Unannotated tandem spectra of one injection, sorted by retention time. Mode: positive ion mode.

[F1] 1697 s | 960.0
strong (>30%): 279.2 515.3 632.9 704.4 706.1 780.6 783.4 808.1 824.6 838.5 860.7 891.1 955.0 960.0 960.1
medium (5-30%): 159.1 369.6 442.2 495.7 664.3 736.7 755.2 757.5 804.7 861.7 922.6 959.8 960.1

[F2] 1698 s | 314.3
strong (>30%): 108.4 139.8 149.1 158.9 234.4 241.1 258.3 268.9 270.4 272.0 273.4 276.9 279.7 279.9 280.4 281.4 282.6 288.1 292.2 292.9 294.3 295.9 312.1 312.3 314.3
medium (5-30%): 283.9 293.4 294.9

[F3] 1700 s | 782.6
strong (>30%): 184.1
medium (5-30%): 52.2 109.7 125.0 140.3 147.0 183.5 185.1 185.1 298.3 310.1 460.3 466.2 484.8 547.7 577.5 578.5 601.5 613.4 618.9 659.8 685.4 701.7 725.9 740.8 780.5 782.5 782.6

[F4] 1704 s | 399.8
strong (>30%): 150.3 217.0 242.4 263.1 270.7 272.2 280.7 283.3 284.3 293.8 295.2 296.9 302.0 313.2 321.6 337.2 339.2 340.3 344.2 344.9 349.9 351.0 358.1 360.9 364.9 378.8 378.8 399.8

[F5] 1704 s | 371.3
strong (>30%): 249.1 268.3 331.7 332.6 371.3
medium (5-30%): 87.5 91.8 96.1 105.2 145.3 193.2 194.3 221.9 239.1 261.9 269.3 287.0 297.1 310.0 327.4 332.2 335.6 336.9 350.9 355.9 369.1 369.7 371.2

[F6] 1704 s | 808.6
strong (>30%): 147.0 184.1 314.1 361.6 395.3 396.2 431.2 442.2 568.2 603.5 605.6 623.5 624.5 625.5 690.2 715.7 741.1 753.6 755.0 768.1 776.7 788.0 788.7 797.4 805.5 808.6
medium (5-30%): 158.9 401.1

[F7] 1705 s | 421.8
strong (>30%): 122.0 225.0 264.9 291.1 315.0 331.5 339.2 341.2 357.2 368.9 377.0 380.8 386.1 387.2 396.3 399.2 401.9 407.7 409.1 409.3 415.3
medium (5-30%): 95.1 303.2 305.2 323.2 342.2 356.9 400.3

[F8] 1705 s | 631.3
strong (>30%): 345.1
medium (5-30%): 104.1 109.1 153.1 204.1 284.1 299.1 322.2 338.7 345.2 346.2 456.8 469.6 515.2 532.8 545.2 546.8 575.2 575.4 577.7 589.4 595.1 595.3 609.8 617.4 624.9 628.8 631.3

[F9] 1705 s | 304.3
strong (>30%): 85.0 131.1 136.9 154.9 157.5 162.1 167.0 191.0 191.8 216.4 221.9 225.1 231.1 231.4 232.0 233.9 243.2 259.4 261.4 263.6 263.9 266.6 268.6 273.6 280.9 282.4 291.6 304.3

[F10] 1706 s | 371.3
strong (>30%): 268.3 269.3 284.6 296.2 338.6
medium (5-30%): 124.4 147.1 197.1 227.1 247.6 256.9 269.3 275.1 297.9 310.0 310.9 315.9 320.9 327.1 328.2 328.6 328.9 331.3 340.7 343.6 352.5 353.4 357.8

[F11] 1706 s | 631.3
strong (>30%): 255.2 267.1 317.1 345.1 346.2 346.2 490.8 496.8 555.3 566.2 581.2 583.1 624.4 631.3
medium (5-30%): 179.2 236.1 299.1 300.1 406.7 465.2 476.9 533.2 567.0 594.8 601.7 629.2 629.3 629.4

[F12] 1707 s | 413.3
strong (>30%): 51.0 163.0 233.0 260.1 270.4 271.7 276.9 299.1 316.9 319.2 321.2 321.3 322.4 339.2 340.2 349.4 357.2 365.8 378.4 385.1 391.5 394.1
medium (5-30%): 130.5 184.1 327.3 337.1 378.1 395.3

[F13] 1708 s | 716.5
strong (>30%): 99.4 155.0 166.6 177.2 253.1 314.9 325.3 399.0 434.1 496.8 508.8 535.2 550.8 575.5 576.5 576.5 602.9 603.7 645.8 653.2 653.7 659.3 665.2 696.7 714.5 716.5 716.6
medium (5-30%): 359.1

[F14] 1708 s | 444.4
strong (>30%): 444.4
medium (5-30%): 82.5 84.7 121.0 145.1 166.0 171.1 191.1 263.4 288.9 298.7 299.9 311.2 322.2 328.9 335.5 339.2 340.3 343.8 349.9 357.2 373.9 388.8 395.3 408.7 415.0 430.3 442.3

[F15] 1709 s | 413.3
strong (>30%): 319.2 321.2 322.2 339.2 357.2 410.6
medium (5-30%): 152.0 185.8 196.5 234.5 238.9 256.9 259.4 284.9 315.9 338.2 345.0 363.9 366.5 367.5 370.9 373.2 382.9 388.0 392.8 400.1 401.3 413.3

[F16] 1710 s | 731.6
strong (>30%): 184.1 617.7 639.6 682.4 727.9
medium (5-30%): 149.7 256.1 313.2 383.2 433.1 440.3 484.1 504.8 514.8 542.3 548.2 553.3 568.3 580.8 621.7 667.4 691.6 692.2 695.8 705.2 716.4 727.4 731.7

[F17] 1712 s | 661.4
strong (>30%): 229.2 299.0 417.3 473.8 473.8 544.8 575.8 659.3 661.4
medium (5-30%): 230.2 300.2 366.1 448.8 482.3 497.2 509.7 524.8 564.3 588.0 589.2 596.7 611.8 615.8 617.2 635.8 635.9 640.0 659.4

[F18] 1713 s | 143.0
strong (>30%): 100.0 104.0 104.0 116.0 121.9 122.0 123.6 126.0 129.0 131.1 132.0 141.0 143.0
medium (5-30%): 78.1 84.1 122.0 133.7 134.0

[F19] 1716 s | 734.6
strong (>30%): 184.1 587.2 682.2 732.5
medium (5-30%): 122.0 125.0 217.0 264.3 275.0 345.1 349.8 384.9 437.3 479.3 505.1 560.8 572.8 589.2 595.5 597.5 605.4 637.5 670.7 695.3 696.4 718.2 731.6 734.5

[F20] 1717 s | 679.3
strong (>30%): 184.1 402.2 450.8 467.9 503.3 504.3 516.2 530.7 553.3 564.3 570.4 598.7 602.4 604.8 606.0 632.2 662.6 662.7 676.5 679.3 679.4 679.5
medium (5-30%): 58.8 309.1 422.2 475.2 513.2 570.2

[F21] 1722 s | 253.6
strong (>30%): 95.3 112.1 119.3 121.6 135.0 136.9 139.0 143.5 154.0 157.0 157.1 166.5 189.9 198.9 213.1 214.0 214.9 216.9 220.4 225.9 230.9 231.4 231.9 232.1 235.0 235.1 236.0 242.3

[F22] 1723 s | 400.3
strong (>30%): 339.2 340.2 400.3
medium (5-30%): 96.1 107.1 125.0 136.9 152.0 157.5 237.1 258.1 268.2 269.9 270.1 278.9 291.9 299.1 299.9 311.2 332.2 332.8 333.5 336.4 340.3 361.2 375.6 378.3 398.8

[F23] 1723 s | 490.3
strong (>30%): 107.8 133.1 138.0 147.0 199.0 285.2 292.7 308.9 354.1 370.4 400.2 410.8 428.8 431.2 432.2 443.2 443.3 446.8 447.9 449.9 452.5 465.9 473.4 484.1 490.2 490.3
medium (5-30%): 242.1 444.8

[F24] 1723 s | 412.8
strong (>30%): 271.6 321.2 337.2 339.2 357.2 384.6
medium (5-30%): 109.0 193.0 230.1 295.1 308.6 308.9 327.4 333.1 346.8 350.9 367.6 368.9 369.4 371.1 373.9 390.4 390.7 395.1 401.1 401.8 412.8 412.8

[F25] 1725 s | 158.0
strong (>30%): 98.0 106.5 107.5 116.0 117.0 125.0 125.5 134.0 134.1 140.3 142.5 143.0 143.0 143.1 143.5 145.5 156.0
medium (5-30%): 101.9 107.0 119.0 126.2 138.8 153.0
weak (<5%): 53.7

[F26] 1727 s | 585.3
strong (>30%): 175.1 253.1 345.1 585.3
medium (5-30%): 52.9 90.4 97.5 136.4 141.0 144.1 150.5 153.1 170.1 180.1 210.1 218.1 237.1 238.1 254.1 324.2 325.9 357.2 447.2 454.8 475.8 484.8 527.3 541.3

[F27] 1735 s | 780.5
strong (>30%): 125.0 138.8 147.0 184.1 184.1 265.3 278.1 299.1 300.1 309.1 309.2 310.1 314.3 321.1 383.2 415.2 467.1 485.2 568.5 583.2 597.5 607.2 625.2 637.6 641.2 645.2 761.3 778.5

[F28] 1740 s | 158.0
strong (>30%): 125.0 125.5 134.0 143.0
medium (5-30%): 56.6 63.4 77.9 88.9 94.5 98.0 99.0 107.0 107.0 116.0 117.0 123.7 125.0 126.0 127.0 134.2 134.9 135.0 135.0 135.2 136.0 136.8 143.0 158.1

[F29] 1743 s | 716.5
strong (>30%): 125.0 168.1 184.1 190.1 215.1 253.1 355.3 463.3 506.7 521.3 527.8 553.8 575.5 576.5 582.7 605.1 605.8 641.3 654.8 711.4 714.9
medium (5-30%): 169.2 544.0 577.5 598.7 649.7 659.3 665.7

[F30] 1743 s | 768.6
strong (>30%): 121.0 147.1 184.1 330.3 342.3 433.8 625.5 627.5 629.5 630.7 699.5 700.3 756.6 768.5
medium (5-30%): 454.4 484.2 510.5 556.5 573.2 581.4 593.4 623.5 624.5 703.7 709.2 732.6 766.7 768.6

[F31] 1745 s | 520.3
strong (>30%): 47.7 58.7 120.5 143.3 148.0 244.5 262.5 327.2 337.3 339.3 385.8 396.7 406.8 453.8 474.6 474.8 481.0 486.6 494.2 496.3 499.0 500.1 504.3 507.5 507.5 508.0 510.0 520.3

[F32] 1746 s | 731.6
strong (>30%): 107.5 149.3 177.9 184.1 185.1 380.9 383.2 425.1 496.3 518.8 566.4 584.3 589.6 603.9 620.7 636.8 666.7 673.0 688.8 693.1 717.6 721.5 728.5 731.4 731.5 731.6 731.6 731.6

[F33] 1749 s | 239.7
strong (>30%): 107.6 160.0 165.1 165.1 167.0 173.0 180.9 186.0 186.6 187.4 199.0 202.6 203.1 203.6 204.6 205.5 212.9 215.7 217.0 217.6 218.1 219.2 219.2 225.6 226.1 227.1 237.2 239.7

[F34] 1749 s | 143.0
strong (>30%): 73.3 89.0 90.9 104.0 114.0 122.0 122.0 132.0 132.0 143.0
medium (5-30%): 52.9 98.0 132.0 141.1

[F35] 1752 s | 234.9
strong (>30%): 118.0 153.0 167.6 168.9 182.9 191.1 198.9 199.0 199.9 201.0 201.4 203.9 204.9 210.0 212.1 219.9 232.9 234.9 235.2
medium (5-30%): 151.9 160.7 165.9 185.9 193.1

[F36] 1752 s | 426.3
strong (>30%): 125.1 337.4 359.8 387.0 391.4 426.3 426.3 426.4
medium (5-30%): 155.0 157.0 161.1 234.9 292.6 302.9 315.7 329.9 357.2 359.3 367.3 385.7 390.6 393.2 408.2 415.3 423.2 423.7 424.3 426.3

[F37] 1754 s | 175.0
strong (>30%): 49.6 104.5 110.1 112.0 115.0 127.9 134.0 135.0 139.0 139.0 145.5 150.4 153.5 154.0 157.0 159.0 165.0 173.0
medium (5-30%): 50.8 64.1 117.9 119.9 141.0 142.1 148.6 155.5 162.0 175.0

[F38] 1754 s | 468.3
strong (>30%): 58.3 74.4 104.1 127.1 184.1 206.9 210.2 219.2 285.3 340.2 346.9 392.8 394.3 395.0 399.8 437.1 456.5 465.8 468.3
medium (5-30%): 180.1 210.0 276.9 311.2 321.2 334.2 339.2 348.3 435.4

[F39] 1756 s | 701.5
strong (>30%): 184.1 196.0 331.2 361.3 434.3 601.8 681.7 701.4
medium (5-30%): 186.5 197.0 269.8 281.1 336.3 338.1 408.8 409.3 437.2 464.2 497.3 559.2 563.5 596.5 621.2 639.4 644.0 646.7 662.3 701.6

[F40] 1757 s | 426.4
strong (>30%): 426.4
medium (5-30%): 59.1 87.3 93.1 147.1 157.5 163.1 178.1 228.3 230.9 257.9 274.1 285.2 285.9 286.2 288.9 300.9 309.3 314.8 332.0 345.2 354.2 365.7 369.1 380.9 393.8 407.6 426.3

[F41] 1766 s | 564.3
strong (>30%): 170.6 174.1 192.9 199.1 229.0 307.9 339.2 353.8 368.9 375.0 381.9 404.8 408.8 410.8 412.6 413.8 477.2 494.5 498.8 503.8 504.3 505.2 506.3 512.3 513.3 519.8 542.1 564.3

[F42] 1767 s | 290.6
strong (>30%): 71.9 120.5 125.0 129.0 136.9 138.5 151.1 158.5 172.9 184.1 184.9 192.9 201.0 204.6 221.9 225.1 229.0 240.1 249.9 251.9 253.6 265.1 267.4 269.9 272.9 275.5 288.7 290.6

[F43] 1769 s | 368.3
strong (>30%): 133.1 161.1 218.7 234.4 235.0 253.2 253.8 258.2 264.3 268.3 271.6 274.6 298.6 301.9 314.2 315.3 320.1 321.1 324.6 329.9 332.8 333.3 343.9 346.4 351.4 361.3 366.3 368.3

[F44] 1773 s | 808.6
strong (>30%): 184.1 625.5 631.6 808.6
medium (5-30%): 85.9 86.0 125.1 144.1 147.0 155.1 185.1 315.7 332.1 385.3 448.2 526.3 558.8 601.5 627.5 627.6 637.2 711.5 734.7 748.6 769.7 793.4 805.1 805.3

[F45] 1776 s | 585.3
strong (>30%): 132.1 248.2 253.1 254.1 345.1 345.2 346.1 585.3 585.3
medium (5-30%): 109.1 129.1 155.0 169.2 183.1 225.1 228.1 238.1 253.1 253.2 256.2 440.0 451.2 508.2 524.8 545.4 550.0 556.7 557.8

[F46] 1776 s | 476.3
strong (>30%): 106.1 147.1 159.1 175.1 250.0 309.1 314.9 321.1 333.6 335.3 336.3 343.0 394.3 415.2 424.6 427.2 433.3 435.7 444.1 446.9 454.8 458.0 458.3 458.3 467.8 474.1 476.2 476.4

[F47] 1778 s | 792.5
strong (>30%): 146.1 155.0 184.1 264.3 310.3 507.4 629.6 637.6 639.9 641.3 642.3 647.9 648.8 651.5 652.5 689.4 705.2 706.7 707.2 718.7 746.0 752.0 755.5 789.6 790.0 790.5 790.5 792.6

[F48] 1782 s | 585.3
strong (>30%): 238.1 239.1 253.1 254.1 345.1 346.2 347.2 375.0 402.2 504.8 585.3
medium (5-30%): 146.8 163.1 225.1 238.1 240.1 284.1 299.8 317.2 443.8 498.8 508.9 512.2 522.8 539.3 542.7 546.4 582.7

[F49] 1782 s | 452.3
strong (>30%): 311.3
medium (5-30%): 95.1 103.5 118.7 131.1 135.1 136.1 140.8 201.2 228.7 252.9 275.8 280.3 301.1 312.3 323.3 351.1 382.9 386.6 402.6 404.8 415.0 429.9 430.2 435.0 437.1 446.9 449.7

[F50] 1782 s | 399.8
strong (>30%): 104.1 200.0 219.2 271.0 272.1 306.5 311.2 311.9 312.2 321.2 338.2 339.2 340.2 344.1 353.6 354.4 357.2 361.3 361.7 370.8 372.0 377.7 378.2 383.1 387.8 388.3 397.3 399.8

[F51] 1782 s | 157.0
strong (>30%): 95.9 107.0 107.0 107.5 116.0 116.5 116.9 125.0 125.0 134.0 134.9 141.0 143.0 143.5 145.0 152.9 157.1
medium (5-30%): 115.0 128.0 147.0

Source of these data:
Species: Mus musculus
Acquired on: maXis
Material: intestine
Project: Autism MIA mouse model 20140808
Tags: proteomics
